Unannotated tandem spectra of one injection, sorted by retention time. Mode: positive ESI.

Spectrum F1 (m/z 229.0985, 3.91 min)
77.039 ... 15
81.032 ... 7
81.070 ... 24
91.055 ... 27
93.069 ... 49
103.057 ... 17
105.070 ... 14
111.044 ... 7
121.064 ... 100
122.067 ... 18
131.050 ... 9
133.064 ... 12
149.060 ... 52
177.052 ... 8

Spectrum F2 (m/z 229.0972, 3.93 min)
77.038 ... 21
79.053 ... 18
81.070 ... 29
91.054 ... 31
93.069 ... 48
103.054 ... 16
105.072 ... 14
109.067 ... 18
121.065 ... 100
122.072 ... 13
131.048 ... 13
133.064 ... 15
149.060 ... 48
150.064 ... 15

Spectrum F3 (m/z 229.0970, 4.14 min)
71.010 ... 13
79.053 ... 28
81.069 ... 100
91.053 ... 18
93.071 ... 19
105.070 ... 36
109.064 ... 33
111.047 ... 34
121.068 ... 17
133.064 ... 66
135.083 ... 16
149.060 ... 14
151.072 ... 21
179.071 ... 14

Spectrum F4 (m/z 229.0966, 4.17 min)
79.053 ... 40
81.070 ... 100
83.049 ... 16
93.070 ... 20
95.086 ... 18
105.070 ... 67
109.065 ... 38
111.044 ... 58
121.061 ... 19
133.062 ... 50
135.083 ... 14
151.075 ... 34
161.060 ... 34
179.069 ... 21

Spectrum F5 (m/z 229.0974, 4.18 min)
79.053 ... 34
81.069 ... 100
82.073 ... 19
91.054 ... 20
93.070 ... 27
95.083 ... 19
105.069 ... 64
109.065 ... 49
111.043 ... 63
133.065 ... 61
135.082 ... 16
151.075 ... 31
161.060 ... 55
179.071 ... 28

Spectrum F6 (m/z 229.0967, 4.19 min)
79.054 ... 34
81.069 ... 100
82.071 ... 16
91.055 ... 24
93.069 ... 27
105.069 ... 52
107.046 ... 15
109.065 ... 40
111.043 ... 51
121.064 ... 29
133.064 ... 74
135.080 ... 18
161.060 ... 45
179.065 ... 26

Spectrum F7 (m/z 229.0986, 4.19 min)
79.054 ... 29
81.070 ... 100
95.083 ... 12
105.070 ... 40
107.049 ... 11
109.064 ... 28
111.045 ... 23
121.063 ... 14
133.063 ... 51
135.085 ... 16
149.059 ... 11
151.074 ... 19
161.061 ... 22
179.069 ... 15

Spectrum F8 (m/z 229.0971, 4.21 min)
79.054 ... 26
81.069 ... 100
93.069 ... 11
95.085 ... 15
105.069 ... 56
109.064 ... 27
111.044 ... 51
121.064 ... 15
133.064 ... 56
134.067 ... 12
135.081 ... 11
151.077 ... 17
161.060 ... 30
179.071 ... 13

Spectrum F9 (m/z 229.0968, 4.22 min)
71.011 ... 12
79.055 ... 34
81.069 ... 100
91.054 ... 15
93.069 ... 21
95.084 ... 14
105.069 ... 73
109.066 ... 30
111.045 ... 55
121.062 ... 17
133.064 ... 67
135.076 ... 17
151.076 ... 21
161.059 ... 28

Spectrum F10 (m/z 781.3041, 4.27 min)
145.049 ... 3
145.078 ... 2
193.089 ... 4
197.084 ... 4
209.084 ... 5
211.097 ... 45
212.096 ... 12
227.092 ... 4
229.107 ... 100
230.110 ... 12
373.153 ... 5
391.162 ... 5

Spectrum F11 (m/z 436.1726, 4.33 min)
69.039 ... 5
81.068 ... 9
127.037 ... 6
151.076 ... 26
161.058 ... 13
179.071 ... 100
180.074 ... 8
197.081 ... 39
239.092 ... 6
339.094 ... 6
343.177 ... 5

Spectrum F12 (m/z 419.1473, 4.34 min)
81.071 ... 7
93.080 ... 5
109.064 ... 14
133.064 ... 7
135.085 ... 9
151.075 ... 56
152.080 ... 7
161.060 ... 43
169.081 ... 8
179.069 ... 100
180.071 ... 17
197.079 ... 97
198.085 ... 14
239.086 ... 13

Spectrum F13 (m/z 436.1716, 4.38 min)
85.029 ... 3
109.065 ... 5
133.064 ... 5
145.048 ... 4
151.073 ... 22
151.124 ... 3
152.075 ... 6
161.059 ... 10
162.060 ... 3
179.070 ... 100
180.072 ... 11
197.083 ... 58
198.084 ... 6
221.074 ... 5

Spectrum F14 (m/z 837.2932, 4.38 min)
179.071 ... 47
180.071 ... 10
197.083 ... 100
239.093 ... 55
240.094 ... 8
257.105 ... 73
258.108 ... 11
341.116 ... 10
383.132 ... 13
401.147 ... 7
401.193 ... 8
418.166 ... 7
419.164 ... 6
561.176 ... 7

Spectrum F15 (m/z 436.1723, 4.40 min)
81.068 ... 7
85.028 ... 8
105.082 ... 4
109.066 ... 6
133.063 ... 4
151.074 ... 29
152.077 ... 5
161.061 ... 10
179.070 ... 100
180.074 ... 17
197.080 ... 47
198.081 ... 10
221.079 ... 5
239.096 ... 5

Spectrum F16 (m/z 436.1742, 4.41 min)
81.070 ... 5
85.030 ... 3
109.066 ... 5
133.066 ... 7
145.050 ... 5
151.075 ... 20
161.061 ... 15
169.081 ... 4
179.070 ... 100
180.073 ... 9
197.080 ... 47
198.086 ... 6
239.094 ... 5
240.107 ... 3

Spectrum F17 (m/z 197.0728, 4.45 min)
65.044 ... 4
67.051 ... 5
77.039 ... 9
79.054 ... 14
81.070 ... 100
93.068 ... 4
95.087 ... 7
103.054 ... 6
105.070 ... 33
109.065 ... 5
115.053 ... 7
133.066 ... 23
135.046 ... 6
151.074 ... 6

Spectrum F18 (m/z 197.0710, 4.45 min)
77.038 ... 16
79.055 ... 13
81.069 ... 100
82.074 ... 14
91.056 ... 6
93.067 ... 9
99.005 ... 6
103.055 ... 13
105.068 ... 52
109.025 ... 6
115.053 ... 6
121.063 ... 6
133.068 ... 12
151.076 ... 14

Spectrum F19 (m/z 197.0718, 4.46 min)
77.038 ... 13
79.058 ... 4
81.070 ... 100
82.073 ... 7
93.069 ... 8
95.086 ... 6
103.054 ... 9
105.069 ... 24
109.066 ... 8
121.061 ... 6
133.063 ... 19
151.071 ... 15
151.109 ... 4
161.062 ... 11

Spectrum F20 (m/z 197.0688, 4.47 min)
79.054 ... 23
81.069 ... 100
82.072 ... 8
91.060 ... 6
95.048 ... 11
103.052 ... 14
105.070 ... 28
106.069 ... 7
107.054 ... 6
109.067 ... 6
122.088 ... 5
123.074 ... 6
133.065 ... 24
143.056 ... 6

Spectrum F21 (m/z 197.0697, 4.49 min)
77.038 ... 8
79.054 ... 20
81.029 ... 7
81.069 ... 100
82.074 ... 7
91.055 ... 19
103.054 ... 6
105.068 ... 31
109.070 ... 11
115.049 ... 11
133.065 ... 21
134.063 ... 6
151.072 ... 11
161.059 ... 13

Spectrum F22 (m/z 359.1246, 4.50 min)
81.071 ... 25
105.068 ... 6
109.067 ... 6
133.065 ... 26
151.075 ... 100
152.074 ... 10
161.058 ... 54
162.062 ... 8
169.087 ... 12
179.072 ... 51
179.118 ... 9
197.080 ... 32
198.090 ... 9
341.134 ... 6

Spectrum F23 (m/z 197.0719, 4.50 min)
71.013 ... 5
77.042 ... 11
79.054 ... 23
80.055 ... 9
81.070 ... 100
95.082 ... 7
103.054 ... 8
105.072 ... 43
106.070 ... 5
109.063 ... 6
109.084 ... 6
115.051 ... 6
133.065 ... 27
151.076 ... 6

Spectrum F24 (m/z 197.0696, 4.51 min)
77.037 ... 8
79.053 ... 28
80.976 ... 5
81.069 ... 100
82.072 ... 8
93.069 ... 6
95.084 ... 10
103.050 ... 5
105.070 ... 40
106.075 ... 5
109.064 ... 9
115.052 ... 12
121.062 ... 5
133.066 ... 27

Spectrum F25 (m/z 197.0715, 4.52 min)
67.053 ... 7
71.011 ... 7
79.053 ... 33
81.070 ... 100
82.074 ... 8
93.073 ... 9
95.052 ... 9
103.054 ... 6
105.069 ... 54
109.065 ... 9
121.065 ... 9
133.063 ... 34
152.077 ... 6
161.058 ... 9

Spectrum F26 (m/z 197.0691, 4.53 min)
77.038 ... 6
79.056 ... 19
81.070 ... 100
82.074 ... 5
91.057 ... 6
93.071 ... 9
95.086 ... 7
105.071 ... 32
106.078 ... 5
107.049 ... 5
109.065 ... 13
123.079 ... 6
133.064 ... 22
151.076 ... 6

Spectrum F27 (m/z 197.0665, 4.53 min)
67.052 ... 6
79.053 ... 21
81.069 ... 100
82.070 ... 5
91.053 ... 5
95.055 ... 4
103.053 ... 8
105.070 ... 23
109.065 ... 8
116.059 ... 4
133.066 ... 22
136.083 ... 4
151.074 ... 7
161.061 ... 4

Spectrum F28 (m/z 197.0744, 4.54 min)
77.036 ... 5
79.053 ... 12
81.069 ... 100
82.069 ... 10
93.070 ... 7
95.086 ... 6
103.056 ... 10
105.070 ... 44
106.072 ... 6
109.069 ... 8
121.065 ... 4
133.066 ... 21
151.077 ... 11

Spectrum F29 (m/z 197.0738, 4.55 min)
67.067 ... 5
79.053 ... 40
81.069 ... 100
91.054 ... 6
93.069 ... 9
103.052 ... 5
105.071 ... 40
107.079 ... 6
115.055 ... 6
123.085 ... 5
133.064 ... 41
135.080 ... 5
151.079 ... 11
152.074 ... 7

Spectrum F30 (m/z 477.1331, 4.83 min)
97.025 ... 9
123.041 ... 5
153.056 ... 7
163.039 ... 100
163.113 ... 4
164.044 ... 14
164.129 ... 4
165.048 ... 4
181.053 ... 5
209.083 ... 4
265.070 ... 7
325.100 ... 10
326.098 ... 6

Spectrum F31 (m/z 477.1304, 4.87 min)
97.025 ... 7
123.040 ... 4
153.053 ... 5
163.040 ... 100
164.043 ... 16
181.044 ... 5
325.096 ... 22

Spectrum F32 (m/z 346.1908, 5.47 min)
93.071 ... 20
107.087 ... 35
109.098 ... 21
118.065 ... 100
119.072 ... 49
123.119 ... 44
124.119 ... 19
158.098 ... 23
160.074 ... 42
282.192 ... 25
284.197 ... 29
311.178 ... 27
328.193 ... 61
329.210 ... 20

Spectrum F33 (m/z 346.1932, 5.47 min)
92.048 ... 14
93.071 ... 13
107.092 ... 32
118.065 ... 100
119.072 ... 74
121.096 ... 20
123.117 ... 52
151.111 ... 17
160.075 ... 31
162.087 ... 18
169.124 ... 15
226.159 ... 16
284.202 ... 17
328.185 ... 58

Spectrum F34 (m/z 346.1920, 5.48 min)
107.084 ... 49
109.102 ... 26
118.062 ... 100
119.072 ... 41
123.114 ... 45
151.114 ... 24
158.096 ... 35
160.078 ... 43
162.093 ... 24
240.173 ... 20
282.183 ... 23
284.198 ... 31
302.225 ... 23
328.193 ... 57

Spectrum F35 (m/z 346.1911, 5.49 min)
71.054 ... 22
94.063 ... 35
107.085 ... 51
109.099 ... 46
118.064 ... 100
119.071 ... 83
121.100 ... 21
123.115 ... 59
151.113 ... 32
162.087 ... 55
224.134 ... 23
284.205 ... 23
310.202 ... 25
328.191 ... 74

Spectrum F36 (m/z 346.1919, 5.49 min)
92.047 ... 20
107.086 ... 75
118.065 ... 100
119.072 ... 69
123.116 ... 82
125.097 ... 28
133.100 ... 23
151.108 ... 34
160.076 ... 40
162.088 ... 41
282.181 ... 28
284.206 ... 36
310.185 ... 20
328.189 ... 58

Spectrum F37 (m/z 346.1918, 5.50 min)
92.051 ... 23
107.084 ... 50
118.065 ... 100
119.079 ... 36
120.090 ... 36
123.117 ... 94
151.108 ... 23
160.076 ... 64
162.096 ... 20
178.084 ... 41
284.200 ... 38
328.190 ... 63
328.234 ... 42
329.190 ... 22

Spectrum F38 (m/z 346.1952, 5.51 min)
92.048 ... 23
107.085 ... 62
118.063 ... 100
119.071 ... 64
123.117 ... 65
130.084 ... 19
133.103 ... 24
151.115 ... 19
160.075 ... 27
162.087 ... 24
284.198 ... 40
286.173 ... 27
328.193 ... 66
329.204 ... 19

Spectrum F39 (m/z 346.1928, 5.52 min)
81.065 ... 26
92.046 ... 27
93.068 ... 32
107.086 ... 52
118.066 ... 86
119.069 ... 69
123.116 ... 26
124.116 ... 23
151.112 ... 37
160.074 ... 25
162.090 ... 47
169.126 ... 28
178.084 ... 26
328.193 ... 100

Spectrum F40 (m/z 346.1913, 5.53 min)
93.069 ... 30
107.085 ... 38
118.065 ... 77
119.073 ... 61
120.079 ... 25
123.117 ... 100
160.081 ... 23
162.099 ... 39
224.144 ... 22
282.192 ... 42
284.198 ... 21
287.177 ... 23
310.178 ... 21
328.193 ... 81

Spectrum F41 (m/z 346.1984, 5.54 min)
71.047 ... 8
107.087 ... 20
109.103 ... 12
118.064 ... 22
119.073 ... 13
120.056 ... 5
123.119 ... 11
160.074 ... 7
169.125 ... 9
276.161 ... 6
282.177 ... 9
284.197 ... 6
328.185 ... 14
346.202 ... 100

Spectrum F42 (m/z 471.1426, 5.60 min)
71.049 ... 31
83.051 ... 5
85.027 ... 47
129.053 ... 20
147.061 ... 14
163.039 ... 100
164.042 ... 15
249.055 ... 5
325.092 ... 15

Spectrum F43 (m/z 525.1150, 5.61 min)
109.115 ... 4
150.119 ... 5
170.112 ... 4
349.044 ... 5
363.073 ... 100
364.074 ... 22
365.102 ... 5
489.321 ... 5
525.116 ... 67

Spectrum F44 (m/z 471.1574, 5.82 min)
71.049 ... 27
85.028 ... 43
129.055 ... 24
147.065 ... 7
163.039 ... 100
164.045 ... 9
181.051 ... 3
309.087 ... 2
325.096 ... 15
326.094 ... 2

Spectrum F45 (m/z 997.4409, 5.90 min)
163.039 ... 5
319.226 ... 5
325.095 ... 42
337.232 ... 11
355.251 ... 10
356.262 ... 8
373.254 ... 100
374.260 ... 26
471.155 ... 8
472.166 ... 5
479.153 ... 7
519.306 ... 13
520.342 ... 9
769.397 ... 6

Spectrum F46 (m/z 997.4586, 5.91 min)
325.095 ... 38
326.097 ... 9
355.247 ... 12
356.262 ... 5
373.258 ... 100
373.349 ... 12
373.410 ... 5
374.264 ... 25
471.149 ... 14
472.143 ... 5
479.154 ... 9
519.303 ... 7
519.372 ... 10
520.429 ... 5

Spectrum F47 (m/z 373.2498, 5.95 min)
95.086 ... 33
107.085 ... 58
121.101 ... 36
133.100 ... 31
147.115 ... 31
149.094 ... 25
149.131 ... 27
173.132 ... 27
175.149 ... 30
199.148 ... 25
255.209 ... 25
283.207 ... 26
301.217 ... 100
319.225 ... 42

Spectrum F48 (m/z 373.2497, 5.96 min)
81.069 ... 28
93.071 ... 29
95.086 ... 52
107.086 ... 32
109.101 ... 31
121.101 ... 38
133.101 ... 30
147.117 ... 28
149.095 ... 30
163.145 ... 29
175.148 ... 28
245.153 ... 28
301.215 ... 100
319.228 ... 41

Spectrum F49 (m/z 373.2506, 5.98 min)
95.086 ... 32
107.086 ... 50
109.101 ... 35
119.086 ... 28
121.101 ... 28
133.101 ... 35
135.116 ... 30
147.115 ... 41
149.095 ... 33
149.130 ... 34
163.149 ... 28
283.205 ... 33
301.215 ... 100
319.226 ... 53

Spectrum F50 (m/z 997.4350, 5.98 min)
163.035 ... 5
179.070 ... 4
301.199 ... 6
319.223 ... 5
319.291 ... 6
325.092 ... 25
355.253 ... 14
373.261 ... 100
374.265 ... 18
471.153 ... 12
479.148 ... 7
519.328 ... 15
520.318 ... 8
626.442 ... 4

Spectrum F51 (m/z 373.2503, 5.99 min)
95.084 ... 54
107.086 ... 44
109.101 ... 34
121.103 ... 39
133.103 ... 31
135.115 ... 36
149.095 ... 36
149.130 ... 27
163.145 ... 30
245.154 ... 28
255.210 ... 29
283.210 ... 36
301.214 ... 100
319.229 ... 46

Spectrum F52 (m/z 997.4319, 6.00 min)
309.102 ... 4
325.094 ... 21
355.257 ... 11
355.307 ... 4
356.252 ... 7
373.260 ... 100
374.264 ... 20
471.158 ... 13
472.159 ... 6
479.146 ... 6
519.314 ... 7
520.312 ... 5
520.372 ... 4
624.487 ... 3

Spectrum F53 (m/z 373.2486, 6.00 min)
95.085 ... 44
107.086 ... 51
109.102 ... 31
119.084 ... 35
121.102 ... 48
133.100 ... 37
135.117 ... 39
147.114 ... 41
149.131 ... 31
165.126 ... 32
283.206 ... 31
301.217 ... 100
302.216 ... 35
319.224 ... 55

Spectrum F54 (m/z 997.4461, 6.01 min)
147.068 ... 5
319.250 ... 3
325.093 ... 26
326.095 ... 7
337.232 ... 4
355.244 ... 10
373.256 ... 100
374.259 ... 31
375.267 ... 4
471.150 ... 10
479.157 ... 5
519.325 ... 12
590.482 ... 4
645.245 ... 4

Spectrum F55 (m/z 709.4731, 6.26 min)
281.168 ... 5
301.225 ... 14
319.222 ... 25
320.228 ... 5
334.232 ... 6
337.241 ... 25
355.250 ... 100
356.247 ... 22
366.105 ... 5
369.206 ... 5

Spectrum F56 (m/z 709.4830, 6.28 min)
163.151 ... 5
273.217 ... 6
301.220 ... 7
301.270 ... 6
319.224 ... 30
320.238 ... 10
331.177 ... 6
337.239 ... 38
338.243 ... 6
355.250 ... 100
356.248 ... 30
357.201 ... 6

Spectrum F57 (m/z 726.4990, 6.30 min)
301.206 ... 3
319.227 ... 10
337.231 ... 13
338.233 ... 3
355.248 ... 100
356.250 ... 24
357.318 ... 2
359.150 ... 3
372.265 ... 6
373.271 ... 4

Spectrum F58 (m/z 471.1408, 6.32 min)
71.046 ... 10
81.039 ... 4
85.029 ... 12
86.034 ... 4
129.053 ... 12
147.071 ... 5
163.038 ... 100
164.044 ... 17
307.055 ... 5
325.083 ... 5

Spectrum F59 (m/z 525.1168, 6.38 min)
127.055 ... 6
147.046 ... 9
149.096 ... 12
291.128 ... 8
293.140 ... 7
363.074 ... 100
364.070 ... 35
365.120 ... 5

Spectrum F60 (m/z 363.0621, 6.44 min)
67.060 ... 22
166.017 ... 32
169.031 ... 35
274.044 ... 53
275.050 ... 26
302.063 ... 49
330.034 ... 98
331.042 ... 33
348.049 ... 100

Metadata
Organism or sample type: Eremophila abietina
Acquired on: micrOTOF-Q II
This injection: phylogenetic clade: h11; setting: eremean; material: leaf extract
Project: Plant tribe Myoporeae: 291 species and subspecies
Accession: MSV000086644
